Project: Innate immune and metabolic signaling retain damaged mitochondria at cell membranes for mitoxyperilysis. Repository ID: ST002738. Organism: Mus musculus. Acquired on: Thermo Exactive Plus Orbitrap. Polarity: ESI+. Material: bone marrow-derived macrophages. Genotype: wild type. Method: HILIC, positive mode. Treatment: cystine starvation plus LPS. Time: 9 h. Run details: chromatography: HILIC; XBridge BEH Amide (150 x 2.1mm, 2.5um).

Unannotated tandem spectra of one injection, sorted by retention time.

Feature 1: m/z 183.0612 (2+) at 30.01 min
95.0855:4 101.0084:4 105.0335:18 118.0349:5 119.0189:19 123.0804:5 124.0243:4 137.0294:5 142.0349:48 160.0454:100 178.0560:26

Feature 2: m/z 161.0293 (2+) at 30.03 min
87.0440:3 101.0083:15 119.0189:100 120.0193:4 137.0295:34 143.0353:7 161.0295:6 179.0400:6 179.0569:3

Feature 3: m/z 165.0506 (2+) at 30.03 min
69.0335:10 95.0854:2 101.0083:16 109.1011:3 119.0189:78 124.0242:12 137.0295:25 142.0349:100 160.0455:23

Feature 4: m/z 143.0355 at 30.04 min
101.0083:15 102.0090:6 119.0189:100 120.0194:35 125.0246:3 137.0295:35 138.0300:12 143.0353:23

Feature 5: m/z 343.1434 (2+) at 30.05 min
57.0701:12 58.0654:6 70.0652:6 74.0600:18 86.0600:39 98.0600:10 110.0600:8 111.0075:5 139.0025:82 157.0131:79 158.0811:8 176.0917:21 186.0870:5 204.0977:5 221.1242:17 246.1192:28 261.0302:23 263.1457:100

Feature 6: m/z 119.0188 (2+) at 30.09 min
59.0606:35 60.0446:2 79.0542:2 85.0760:2 87.0552:9 91.0542:62 101.0083:17 119.0189:100 137.0295:31

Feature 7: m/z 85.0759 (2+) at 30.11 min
53.0025:2 55.2135:1 57.0337:2 57.0701:3 58.0654:16 59.2094:1 64.0019:1 67.0543:8 68.0496:34 85.0760:100 87.7996:2 90.3621:1 91.8236:1 94.5035:2 99.9811:1

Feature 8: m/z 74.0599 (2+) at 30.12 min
56.0498:17 57.0338:27 74.0600:100

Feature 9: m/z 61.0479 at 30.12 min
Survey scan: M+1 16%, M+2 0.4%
61.0416:18 61.0479:100

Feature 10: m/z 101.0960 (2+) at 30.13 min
53.0025:6 55.0545:34 56.0497:13 57.0701:100 59.0494:8 59.0606:61 60.0446:15 72.0808:6 83.0490:3 83.0603:2 84.0443:5 119.0189:97

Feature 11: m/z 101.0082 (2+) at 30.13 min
53.0025:7 55.0545:34 56.0498:12 57.0701:100 58.0654:2 59.0494:8 59.0606:60 60.0446:15 72.0808:6 83.0603:4 84.0444:5 101.0083:19 119.0189:92

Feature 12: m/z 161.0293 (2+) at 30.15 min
87.0440:3 101.0083:15 119.0189:100 120.0195:4 137.0294:35 143.0352:6 161.0294:6 179.0399:7 179.0569:2

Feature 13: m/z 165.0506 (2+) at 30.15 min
69.0335:8 95.0853:3 96.9951:3 101.0082:11 109.1011:2 119.0189:76 124.0242:10 137.0295:19 142.0349:100 160.0454:21

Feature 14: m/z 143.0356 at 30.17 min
101.0083:16 102.0089:6 119.0189:100 120.0194:33 137.0294:31 138.0299:9 143.0352:19

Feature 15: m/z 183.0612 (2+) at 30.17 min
95.0855:3 101.0084:4 105.0335:18 118.0349:4 119.0189:17 123.0804:6 136.0456:4 137.0297:6 142.0349:46 160.0454:100 178.0560:28

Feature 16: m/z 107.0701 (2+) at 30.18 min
50.3295:2 56.2970:2 57.7806:2 63.0442:5 68.0349:2 70.7868:2 74.1460:3 77.2506:3 79.0542:6 89.0596:100 94.9889:2 97.8230:2 107.0701:4 115.7772:3

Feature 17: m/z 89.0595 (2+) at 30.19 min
55.8612:3 57.7381:2 58.0290:26 61.1544:3 62.8598:3 62.9476:2 62.9934:3 63.7540:2 69.6444:3 71.0684:6 72.0443:14 72.0808:93 83.4604:3 89.0597:100 102.8932:3 104.4258:3

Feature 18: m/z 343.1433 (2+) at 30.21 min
57.0702:13 58.0654:6 70.0651:6 74.0600:22 86.0600:36 98.0600:10 110.0601:8 139.0025:76 157.0131:73 158.0812:9 176.0916:23 186.0873:6 204.0976:5 221.1242:18 246.1194:27 261.0300:19 263.1457:100 264.1487:4

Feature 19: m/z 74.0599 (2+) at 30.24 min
56.0498:18 57.0338:32 59.0368:2 74.0600:100

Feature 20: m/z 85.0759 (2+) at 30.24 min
53.0025:2 55.6483:2 57.0701:4 57.1372:1 58.0654:17 62.5826:2 63.6096:1 67.0543:12 68.0495:37 73.7125:2 85.0760:100 95.2588:1

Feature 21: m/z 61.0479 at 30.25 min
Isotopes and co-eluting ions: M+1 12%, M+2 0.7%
61.0416:17 61.0479:100

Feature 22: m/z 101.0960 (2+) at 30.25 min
53.0025:7 55.0545:34 56.0497:13 57.0701:100 58.0654:2 59.0606:58 60.0446:13 72.0808:5 83.0491:3 83.0603:3 84.0443:5 119.0189:92

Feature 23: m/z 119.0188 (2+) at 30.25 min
59.0606:40 60.0445:2 61.0285:2 79.0542:2 82.9977:2 85.0759:2 87.0553:8 91.0542:63 101.0083:18 119.0189:100 137.0294:31

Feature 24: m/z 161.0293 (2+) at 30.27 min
87.0440:3 101.0083:15 119.0189:100 120.0194:4 137.0294:35 143.0352:7 161.0294:6 179.0399:6 179.0568:3

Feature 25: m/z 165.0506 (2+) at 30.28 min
57.0701:2 69.0335:12 101.0083:15 109.1011:3 119.0189:72 124.0243:10 137.0296:24 142.0349:100 160.0454:19

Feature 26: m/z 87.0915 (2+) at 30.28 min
59.0494:3 59.0605:4 69.0335:1 70.0651:58 87.0916:100

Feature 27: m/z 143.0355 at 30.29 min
101.0083:16 102.0090:6 119.0189:100 120.0194:33 125.0244:2 137.0294:31 138.0300:9 143.0353:20

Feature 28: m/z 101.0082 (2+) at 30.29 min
53.0025:6 55.0545:33 56.0497:11 57.0701:100 59.0606:60 60.0446:14 72.0807:6 83.0491:3 83.0603:4 84.0443:5 101.0083:15 119.0189:88

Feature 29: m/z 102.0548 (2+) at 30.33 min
56.0498:100 57.0701:5 58.0735:5 60.0446:9 74.0600:5 84.0443:30 84.0808:2 102.0549:19

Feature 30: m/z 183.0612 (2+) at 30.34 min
95.0855:2 101.0082:4 105.0334:18 119.0189:17 123.0804:6 124.0244:4 136.0455:2 137.0294:6 142.0349:53 160.0454:100 178.0559:25
